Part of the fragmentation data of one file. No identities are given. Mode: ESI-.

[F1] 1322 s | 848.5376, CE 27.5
strong (>30%): 61.988

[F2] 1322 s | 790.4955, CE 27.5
strong (>30%): 61.988
weak (<5%): 255.234

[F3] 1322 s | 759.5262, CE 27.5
strong (>30%): 61.988
weak (<5%): 125.097 171.103 255.232 281.249

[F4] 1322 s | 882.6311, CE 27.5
strong (>30%): 61.988

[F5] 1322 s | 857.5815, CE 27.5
strong (>30%): 61.988
weak (<5%): 75.009 98.336 281.249

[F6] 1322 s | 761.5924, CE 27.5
strong (>30%): 61.988
medium (5-30%): 125.097 255.232 279.233
weak (<5%): 97.066 187.097

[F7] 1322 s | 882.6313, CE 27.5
strong (>30%): 61.988

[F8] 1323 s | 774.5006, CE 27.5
strong (>30%): 61.988

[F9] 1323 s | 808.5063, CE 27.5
strong (>30%): 61.988

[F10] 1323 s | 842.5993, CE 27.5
strong (>30%): 61.988

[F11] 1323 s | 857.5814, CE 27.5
strong (>30%): 61.988
weak (<5%): 75.009 255.234

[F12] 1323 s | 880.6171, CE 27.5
strong (>30%): 61.988
weak (<5%): 72.993

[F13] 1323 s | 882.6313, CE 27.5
strong (>30%): 61.988

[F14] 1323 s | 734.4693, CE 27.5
strong (>30%): 61.988

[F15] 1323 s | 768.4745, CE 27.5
strong (>30%): 61.988

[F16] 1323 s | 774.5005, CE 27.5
strong (>30%): 61.988

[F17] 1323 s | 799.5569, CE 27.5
strong (>30%): 61.988
weak (<5%): 72.993 255.233

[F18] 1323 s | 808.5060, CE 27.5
strong (>30%): 61.988

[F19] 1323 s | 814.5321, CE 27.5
strong (>30%): 61.988

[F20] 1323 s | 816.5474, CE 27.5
strong (>30%): 61.988

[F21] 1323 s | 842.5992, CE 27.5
strong (>30%): 61.988

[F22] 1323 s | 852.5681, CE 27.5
strong (>30%): 61.988

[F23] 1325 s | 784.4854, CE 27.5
strong (>30%): 61.988

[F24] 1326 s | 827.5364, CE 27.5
strong (>30%): 61.988
weak (<5%): 72.993 255.234

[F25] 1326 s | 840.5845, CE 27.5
strong (>30%): 61.988

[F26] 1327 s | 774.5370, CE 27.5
strong (>30%): 61.988

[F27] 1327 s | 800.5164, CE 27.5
strong (>30%): 61.988

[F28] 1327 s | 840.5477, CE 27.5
strong (>30%): 61.988

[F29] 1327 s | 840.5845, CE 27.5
strong (>30%): 61.988

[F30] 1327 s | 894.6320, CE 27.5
strong (>30%): 98.331 98.338 502.479
